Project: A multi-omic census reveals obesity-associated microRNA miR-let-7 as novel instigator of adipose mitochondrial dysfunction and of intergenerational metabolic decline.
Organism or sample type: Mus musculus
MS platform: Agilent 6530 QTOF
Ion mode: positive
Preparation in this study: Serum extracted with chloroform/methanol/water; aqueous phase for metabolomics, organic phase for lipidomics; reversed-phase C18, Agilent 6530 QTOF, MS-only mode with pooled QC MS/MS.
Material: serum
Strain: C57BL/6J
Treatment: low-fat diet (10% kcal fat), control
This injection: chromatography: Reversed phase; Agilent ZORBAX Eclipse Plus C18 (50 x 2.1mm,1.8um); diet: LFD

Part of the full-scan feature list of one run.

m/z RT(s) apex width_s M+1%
285.984 85 7.8e2 3 -
654.965 85 7.8e2 3 -
910.962 85 7.2e2 2 -
294.102 85 3.3e3 2 -
460.964 85 2.5e3 4 27
423.010 85 2.2e3 3 -
674.971 85 2.1e3 3 -
645.021 85 1.3e3 3 28
144.098 85 1.1e3 4 -
659.002 85 1.0e3 3 -
652.987 85 9.0e2 2 -
894.989 85 7.9e2 3 -
784.967 85 7.3e2 3 -
193.119 86 3.7e3 2 -
136.508 86 2.4e3 3 -
194.116 86 1.1e3 9 -
335.977 86 9.8e2 4 -
411.035 86 9.5e2 4 -
356.948 86 7.5e2 3 -
121.140 86 3.0e3 28 -
272.008 86 1.7e3 4 -
96.044 86 1.2e3 3 -
397.061 86 1.1e3 2 -
262.998 86 8.5e2 4 -
341.175 87 2.3e3 2 41
123.068 87 1.6e3 2 -
511.257 87 1.0e3 4 -
127.051 87 9.4e2 2 -
335.170 87 8.0e2 2 -
186.073 87 7.9e2 2 -
263.072 87 7.7e2 2 -
304.912 87 7.5e2 4 -
198.037 87 2.0e3 3 -
74.025 87 1.3e3 1 -
130.084 87 4.1e3 3 -
172.956 87 2.6e3 10 -
924.014 87 1.3e3 36 -
163.114 87 9.5e2 4 -
89.060 87 7.7e2 2 -
104.062 88 1.2e3 4 -
97.970 88 9.6e2 5 -
166.086 88 3.5e3 2 18
185.040 88 9.9e2 8 -
198.092 88 9.7e2 7 -
679.105 88 1.9e3 3 28
167.018 88 8.1e2 7 -
206.127 88 7.7e2 6 -
755.092 88 7.3e2 4 -
177.033 89 1.5e3 4 -
689.061 89 1.4e3 4 -
673.092 89 1.2e3 4 -
130.525 89 8.3e2 3 -
133.097 89 7.8e2 2 -
81.938 89 7.0e2 3 -
334.047 89 4.1e3 2 29
319.066 89 3.3e3 3 26
139.049 89 1.6e3 2 -
298.570 89 1.4e3 3 -
335.046 89 1.2e3 3 -
625.138 89 1.0e3 1 -
179.051 89 8.5e2 2 -
161.004 89 7.3e2 6 -
651.112 89 4.2e3 3 31
326.057 89 3.2e3 3 25
241.154 89 2.8e3 21 -
355.071 89 2.6e3 3 -
197.054 89 1.8e3 3 -
296.107 89 1.6e3 3 -
409.086 89 1.3e3 3 -
130.010 89 1.1e3 3 -
538.124 89 1.0e3 3 -
242.565 89 8.7e2 2 -
733.112 89 8.7e2 3 -
126.063 90 3.1e3 3 -
355.074 90 2.3e3 3 -
136.042 90 1.9e3 2 -
242.117 90 1.8e3 2 -
943.991 90 1.3e3 22 23
318.067 90 8.8e2 2 -
733.102 90 7.7e2 3 -
291.119 90 7.2e2 2 -
381.090 90 7.0e2 2 -
233.113 90 2.4e3 2 -
339.155 90 2.7e3 2 -
133.028 90 1.2e3 3 -
264.127 90 8.5e2 2 -
153.039 91 2.8e3 3 -
348.989 91 2.2e3 2 -
199.069 91 2.1e3 4 -
133.516 91 9.5e2 3 -
83.060 91 9.0e2 3 -
427.089 91 6.9e2 3 -
174.020 91 3.5e3 2 -
303.058 91 2.9e3 2 -
229.975 91 2.7e3 4 -
260.974 91 2.3e3 3 -
270.999 91 2.0e3 3 -
190.081 91 1.6e3 2 -
325.043 91 1.2e3 3 -
297.039 91 1.0e3 2 -
375.998 91 1.0e3 3 -
397.047 91 9.1e2 4 -
111.531 91 9.1e2 3 -
240.097 91 2.7e3 3 -
255.035 91 9.6e2 2 -
271.999 91 8.1e2 2 -
224.995 91 7.9e2 2 -
189.989 91 7.0e2 3 -
125.528 92 9.7e2 3 -
192.069 92 2.0e3 3 -
186.074 92 1.0e3 4 -
169.049 92 2.7e3 2 -
233.980 92 7.5e2 2 -
246.132 92 7.4e2 2 -
162.075 93 3.0e3 2 -
315.129 93 1.3e3 2 -
120.066 93 1.1e3 8 -
202.029 93 2.4e3 10 -
224.128 93 1.1e3 6 -
142.951 93 9.7e2 4 -
344.133 93 1.6e3 1 -
167.015 93 1.3e3 5 -
130.526 93 1.0e3 3 -
213.122 93 7.6e2 2 -
139.965 93 7.3e2 3 -
80.948 94 1.5e3 2 -
178.122 94 1.0e3 7 -
64.102 94 8.6e2 3 -
174.033 94 2.0e3 8 -
155.047 94 1.1e3 2 -
206.045 94 1.1e3 4 -
154.970 94 9.9e2 4 -
156.066 94 2.1e3 5 -
110.012 94 1.3e3 7 -
348.068 94 9.3e2 7 -
775.210 95 1.5e3 3 42
388.109 95 4.1e3 3 33
174.955 95 1.1e3 5 -
210.983 95 8.3e2 2 -
172.958 95 2.8e3 7 -
290.159 95 8.5e2 2 -
107.087 95 7.3e2 3 -
661.320 96 8.5e2 2 -
287.122 96 7.3e2 3 -
208.154 96 3.4e3 2 -
325.017 96 1.4e3 2 -
103.039 96 1.4e3 12 -
243.085 96 1.2e3 4 -
334.976 96 1.2e3 2 -
115.043 96 1.1e3 2 -
379.084 96 1.1e3 3 -
329.031 96 1.1e3 2 -
123.063 96 8.0e2 3 -
331.168 96 2.2e3 3 -
136.050 96 1.8e3 5 -
116.105 96 1.1e3 3 -
387.026 96 8.7e2 3 -
359.064 96 8.4e2 4 -
283.030 96 8.0e2 2 -
162.530 97 1.4e3 3 -
345.002 97 1.2e3 2 -
289.040 97 8.8e2 4 -
142.949 97 8.7e2 5 -
180.102 97 2.2e3 2 -
148.003 97 1.0e3 2 -
85.029 97 9.2e2 10 -
212.054 97 4.1e3 3 -
127.039 97 1.2e3 6 -
146.074 97 8.9e2 3 -
366.117 97 7.4e2 3 -
105.054 98 2.7e3 2 -
174.955 98 1.3e3 4 -
388.106 98 1.3e3 2 -
225.083 98 8.6e2 3 -
314.133 98 1.7e3 2 -
60.046 98 1.5e3 7 -
144.064 98 1.3e3 8 -
90.008 98 7.2e2 4 -
238.094 98 2.1e3 3 -
42.035 98 1.3e3 9 -
230.156 98 9.4e2 6 -
383.097 99 1.5e3 3 -
128.070 99 7.7e2 6 -
378.137 99 1.2e3 3 -
151.038 99 9.7e2 3 -
178.123 99 8.8e2 5 -
130.967 99 8.2e2 2 -
273.159 99 7.3e2 3 -
326.120 99 7.3e2 5 -
322.128 99 1.9e3 4 -
304.137 99 1.5e3 4 -
156.066 99 1.2e3 3 -
110.015 99 9.2e2 7 -
146.071 99 7.0e2 3 -
292.120 100 1.4e3 3 -
110.011 100 1.2e3 10 -
179.992 100 1.0e3 3 -
109.076 100 7.8e2 16 -
310.126 100 6.9e2 4 -
245.159 100 1.3e3 2 22
